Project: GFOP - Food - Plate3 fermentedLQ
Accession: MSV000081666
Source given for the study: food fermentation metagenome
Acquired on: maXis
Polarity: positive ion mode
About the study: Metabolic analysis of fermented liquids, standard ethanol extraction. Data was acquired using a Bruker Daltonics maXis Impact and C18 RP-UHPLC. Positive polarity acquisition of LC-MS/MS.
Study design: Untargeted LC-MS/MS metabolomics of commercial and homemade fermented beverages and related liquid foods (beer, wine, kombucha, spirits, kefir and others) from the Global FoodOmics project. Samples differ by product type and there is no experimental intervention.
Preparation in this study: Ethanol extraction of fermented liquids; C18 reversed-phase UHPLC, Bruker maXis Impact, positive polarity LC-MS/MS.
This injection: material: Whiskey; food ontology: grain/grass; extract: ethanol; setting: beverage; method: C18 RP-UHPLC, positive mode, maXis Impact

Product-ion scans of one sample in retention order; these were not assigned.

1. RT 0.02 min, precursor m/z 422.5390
131.002(1000); 149.012(880); 167.025(263); 373.965(149)

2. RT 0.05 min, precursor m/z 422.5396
149.011(1000); 131.003(995); 167.024(730); 98.977(224); 393.981(219)

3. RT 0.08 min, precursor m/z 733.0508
622.032(1000); 644.010(623); 377.017(574); 149.012(455); 131.002(244); 167.024(178); 623.033(147); 602.022(132); 115.036(81); 645.021(78)

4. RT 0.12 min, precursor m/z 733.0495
622.031(1000); 644.010(422); 377.018(379); 131.001(218); 149.012(203); 167.025(198); 623.045(106); 134.999(69); 602.017(57); 115.036(53); 397.028(49); 150.020(48); 621.947(48)

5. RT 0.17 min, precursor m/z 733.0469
622.030(1000); 644.010(407); 377.016(388); 149.011(290); 131.001(249); 602.026(185); 167.023(153); 623.034(137); 115.035(86); 386.028(65); 644.996(47)

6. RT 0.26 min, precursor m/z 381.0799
203.052(1000); 381.079(165); 215.055(154); 205.066(148); 231.084(123); 217.066(88); 219.026(71); 201.050(65); 187.060(62); 207.051(60); 170.034(52); 379.124(43); 143.032(40); 200.042(37); 216.057(37); 204.058(35); 155.027(33); 203.005(33)

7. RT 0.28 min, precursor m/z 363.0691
203.053(1000); 201.052(378); 185.042(368); 200.043(292); 192.047(263); 191.039(218); 209.050(163); 187.058(135); 219.018(130); 156.036(115); 182.032(108); 210.057(103); 127.038(99); 183.040(97); 215.053(97); 239.043(97); 281.055(97); 162.035(94)

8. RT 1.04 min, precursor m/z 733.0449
622.031(1000); 377.016(478); 644.013(429); 149.013(304); 131.001(249); 167.021(167); 623.030(122); 602.022(97)

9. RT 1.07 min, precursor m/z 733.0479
622.032(1000); 644.011(530); 149.011(342); 377.015(248); 131.002(160); 623.040(134); 386.017(101); 602.019(81); 167.028(73); 115.038(72)

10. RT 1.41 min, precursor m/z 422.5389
149.014(1000); 131.001(868); 307.491(262); 297.493(231); 317.496(231); 98.974(192); 297.458(183)

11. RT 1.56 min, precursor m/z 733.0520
622.029(1000); 377.021(584); 644.010(460); 149.012(282); 623.036(252); 167.024(230); 131.000(225); 115.036(99); 602.024(90)

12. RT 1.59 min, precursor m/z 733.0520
622.030(1000); 644.010(658); 149.011(472); 377.017(458); 131.002(408); 623.036(148); 167.023(130); 602.017(129); 386.024(95)

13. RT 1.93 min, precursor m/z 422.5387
131.000(1000); 149.013(658); 167.023(527); 153.002(198)

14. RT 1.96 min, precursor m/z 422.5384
149.011(1000); 131.001(777); 167.021(409); 377.015(218)

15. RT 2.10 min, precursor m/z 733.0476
622.031(1000); 644.011(532); 377.019(306); 149.010(273); 167.022(226); 131.000(169); 623.039(129); 602.019(92); 378.026(55); 624.037(53); 645.017(50)

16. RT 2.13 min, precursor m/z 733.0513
622.029(1000); 644.007(362); 149.012(344); 131.000(268); 377.014(225); 167.021(164); 386.021(114); 623.021(100); 602.030(98); 640.997(65)

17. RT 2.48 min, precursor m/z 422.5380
149.011(1000); 131.001(586); 167.021(283); 112.993(138)

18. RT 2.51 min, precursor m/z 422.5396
130.999(1000); 149.009(714); 167.021(452); 376.514(283); 337.493(268)

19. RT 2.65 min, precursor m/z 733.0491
622.029(1000); 377.018(433); 644.011(288); 149.008(260); 131.002(200); 167.021(188); 623.028(156); 602.029(74); 386.022(69); 378.017(58)

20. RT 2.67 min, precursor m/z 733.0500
622.028(1000); 377.016(543); 644.010(458); 149.012(353); 131.001(197); 623.033(184); 602.022(119); 167.019(98); 376.732(81); 397.026(67)

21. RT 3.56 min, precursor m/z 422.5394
131.001(1000); 149.013(776); 249.112(463); 167.022(444); 159.084(248); 167.069(246); 355.078(213); 250.113(198)

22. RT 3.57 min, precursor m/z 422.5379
149.012(1000); 249.111(967); 131.002(516); 167.023(346); 167.070(278); 112.989(190)

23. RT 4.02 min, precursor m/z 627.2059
624.033(1000); 205.047(440); 627.206(213); 337.102(197); 338.107(161); 625.037(106); 542.014(94); 623.029(87); 249.112(52); 560.026(40); 461.040(31); 622.024(31); 206.051(29); 541.020(29); 271.102(24)

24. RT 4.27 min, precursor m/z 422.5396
149.013(1000); 131.002(761); 167.022(487); 181.052(291); 167.069(220); 182.057(199); 342.117(187)

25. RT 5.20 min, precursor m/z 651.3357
337.105(1000); 338.110(245); 337.162(229); 167.073(78); 445.185(76); 181.048(37); 337.023(33); 622.027(30)

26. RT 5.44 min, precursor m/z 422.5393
131.001(1000); 149.012(724); 167.070(230); 161.058(169); 167.019(165)

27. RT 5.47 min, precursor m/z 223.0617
209.011(1000); 191.003(455); 207.031(358); 215.025(341); 149.012(304); 73.048(247); 131.003(230)

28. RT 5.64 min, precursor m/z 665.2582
622.026(1000); 665.257(590); 440.147(265); 337.107(217); 623.038(167); 167.069(87); 441.154(76); 663.240(56); 137.060(48); 444.127(47); 540.006(46)

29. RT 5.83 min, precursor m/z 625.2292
622.029(1000); 623.032(235); 540.007(108); 477.990(42); 558.018(40); 475.995(26); 393.970(23)

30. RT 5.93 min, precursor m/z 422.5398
131.001(1000); 149.014(926); 112.990(370); 167.023(288); 413.970(242)

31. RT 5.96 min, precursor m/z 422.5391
149.010(1000); 131.001(551); 167.023(535); 377.015(265)

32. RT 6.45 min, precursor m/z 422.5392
149.012(1000); 131.001(724); 167.020(540); 376.518(294); 327.497(250); 338.505(224); 297.496(220); 337.505(199); 317.495(195); 307.491(186); 347.502(168); 348.500(166)

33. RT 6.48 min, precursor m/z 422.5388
131.001(1000); 149.013(598); 167.022(358); 393.971(130); 331.953(127)

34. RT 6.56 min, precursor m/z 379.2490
149.059(1000); 150.060(540); 379.249(194)

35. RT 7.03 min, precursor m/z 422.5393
149.011(1000); 131.002(673); 56.969(141); 167.024(140); 289.944(117); 112.992(113); 147.053(107)

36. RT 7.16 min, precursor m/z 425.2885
425.288(1000); 149.012(103); 131.002(65); 167.023(35); 337.206(23); 393.964(23); 355.221(19); 243.948(16); 353.207(15)

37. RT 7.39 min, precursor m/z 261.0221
149.012(1000); 131.000(608); 167.023(354); 119.002(55); 116.985(47); 184.989(46)

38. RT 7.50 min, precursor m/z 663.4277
663.431(1000); 622.029(362); 661.454(92); 337.099(44)

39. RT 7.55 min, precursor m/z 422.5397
149.011(1000); 131.002(864); 167.021(550); 287.949(164)

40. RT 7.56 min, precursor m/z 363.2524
363.251(1000); 105.035(280); 251.198(265)

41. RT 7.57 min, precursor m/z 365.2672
365.268(1000); 251.197(66); 149.007(44)

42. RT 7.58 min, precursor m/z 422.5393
149.012(1000); 131.001(811); 167.025(639); 327.501(555); 376.513(368); 328.495(278); 288.485(225); 276.480(213); 318.497(211); 307.495(208); 317.486(189); 337.499(184)

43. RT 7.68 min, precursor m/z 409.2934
409.292(1000); 407.277(173); 407.237(89); 307.188(39)

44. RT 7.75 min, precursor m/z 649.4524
337.105(1000); 649.455(557); 338.102(133)

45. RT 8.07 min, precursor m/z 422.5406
149.013(1000); 131.001(784); 167.023(377); 317.494(197)

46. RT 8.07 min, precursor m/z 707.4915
707.494(1000); 184.074(420); 185.078(31); 124.999(13); 365.141(13); 98.985(11)

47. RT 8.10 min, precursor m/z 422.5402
149.015(1000); 131.000(673); 167.024(494); 151.011(202); 413.987(191)

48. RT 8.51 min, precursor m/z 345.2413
345.240(1000); 163.076(109); 105.036(69); 130.997(53)

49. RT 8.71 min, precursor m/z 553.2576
553.259(1000); 419.186(109); 550.630(45)

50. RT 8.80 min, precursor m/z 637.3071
581.243(1000); 393.087(465); 637.304(384); 525.183(361); 337.023(331); 582.249(315); 147.117(120); 526.185(92); 469.120(79); 394.093(53); 583.253(52); 338.028(35); 239.047(34); 189.165(31)

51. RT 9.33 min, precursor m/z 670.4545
670.458(1000); 622.025(91); 389.251(66); 447.297(50); 505.332(46)

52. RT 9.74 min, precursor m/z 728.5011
184.073(1000); 728.496(264); 337.101(60); 591.536(35); 185.077(28)

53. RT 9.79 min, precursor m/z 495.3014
495.301(1000); 494.566(163); 495.569(77); 495.186(9)

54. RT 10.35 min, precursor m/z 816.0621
816.062(1000); 184.073(293); 814.556(170); 647.557(93); 813.662(79); 675.562(74); 676.560(52); 627.535(51); 447.291(44); 331.211(43); 679.463(40); 737.507(39); 648.571(37); 629.548(37)

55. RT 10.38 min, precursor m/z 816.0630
816.063(1000); 184.074(237); 675.550(155); 813.657(144); 814.553(104); 647.559(99); 676.564(82); 627.534(66); 337.100(57); 186.125(46); 244.166(46); 628.541(46); 389.246(44)

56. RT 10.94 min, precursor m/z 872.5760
872.575(1000); 701.571(477); 702.578(207); 707.459(69); 703.581(60); 533.333(49); 591.375(40); 765.495(39); 258.162(36); 195.089(32); 475.291(32); 417.247(30); 870.091(29); 87.043(28); 200.116(27); 203.052(26); 365.112(26); 850.074(26)

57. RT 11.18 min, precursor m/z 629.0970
629.096(1000); 190.898(64); 389.253(48); 496.323(41); 409.265(33); 626.409(32); 447.292(31)

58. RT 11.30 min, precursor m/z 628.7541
628.754(1000); 190.899(70); 337.111(59); 135.002(54)

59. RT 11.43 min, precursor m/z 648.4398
337.106(1000); 648.442(976); 264.269(306); 338.106(100); 409.270(82); 282.276(71); 337.051(49); 447.297(48); 135.001(46); 632.425(43); 452.288(41); 389.252(37)

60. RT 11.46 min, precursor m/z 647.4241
337.106(1000); 647.422(844); 264.270(369); 282.276(100); 135.003(62); 563.370(59); 265.277(54); 389.258(54); 338.109(54); 394.739(49); 632.097(49); 252.271(47); 380.252(46)

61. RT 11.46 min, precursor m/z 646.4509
337.105(1000); 264.268(499); 365.101(183); 282.275(171); 389.246(168); 632.421(162); 505.336(139); 447.293(135); 359.211(114); 563.376(114); 351.219(111)

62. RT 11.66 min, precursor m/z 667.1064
667.106(1000); 651.784(101); 475.297(71); 365.107(66); 652.100(63); 337.104(58); 651.444(52)

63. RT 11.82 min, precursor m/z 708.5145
607.394(1000); 551.330(987); 663.455(982); 495.268(838); 664.456(514); 552.332(441); 608.400(413); 365.138(215); 496.274(198); 665.474(157); 439.200(134); 609.397(106); 553.330(70); 705.804(60); 497.279(59); 132.987(57); 577.453(51)

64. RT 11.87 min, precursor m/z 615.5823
615.584(1000); 135.001(34); 337.109(33)

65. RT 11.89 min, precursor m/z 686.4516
686.450(1000); 417.247(52); 671.127(52); 481.813(49); 649.409(41); 591.380(36); 418.247(36); 510.322(34); 481.305(33); 533.326(31); 337.104(31); 394.246(30); 475.289(30); 452.289(30); 683.377(28)

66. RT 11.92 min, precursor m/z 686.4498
686.453(1000); 670.784(59); 671.115(55); 417.244(39); 481.816(38); 683.448(37); 452.288(34); 533.330(29)

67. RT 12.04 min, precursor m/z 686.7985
686.803(1000); 439.381(108); 411.350(83); 433.331(80); 467.409(63); 495.448(58); 461.372(50); 438.795(39); 517.437(37); 523.472(37); 679.483(34)

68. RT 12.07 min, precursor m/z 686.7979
686.799(1000); 495.441(132); 439.388(82); 438.285(64); 383.325(56); 411.355(54); 447.292(52); 433.330(51); 523.474(50); 563.373(47)

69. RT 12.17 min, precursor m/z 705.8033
705.802(1000); 690.464(80); 690.133(69); 690.795(56); 365.119(53); 510.834(47); 423.262(38)

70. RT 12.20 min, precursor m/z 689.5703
689.571(1000); 687.135(419); 687.462(215); 686.445(211); 411.345(174); 383.317(88); 686.779(86); 434.336(82); 551.502(80); 239.236(71); 433.338(60); 439.385(58); 412.344(54)

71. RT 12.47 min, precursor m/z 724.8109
724.811(1000); 710.151(62); 200.123(60); 533.328(54)

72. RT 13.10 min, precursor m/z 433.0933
365.106(1000); 203.052(339); 185.038(110); 366.109(93); 184.890(89); 90.972(86); 158.964(62); 431.299(46)

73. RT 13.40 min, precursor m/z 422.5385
149.012(1000); 131.000(920); 167.022(421); 300.914(157); 247.928(140); 252.911(139); 351.966(137)

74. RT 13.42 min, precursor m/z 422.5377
131.000(1000); 149.012(839); 167.022(316); 393.972(279); 354.936(244); 269.934(192)
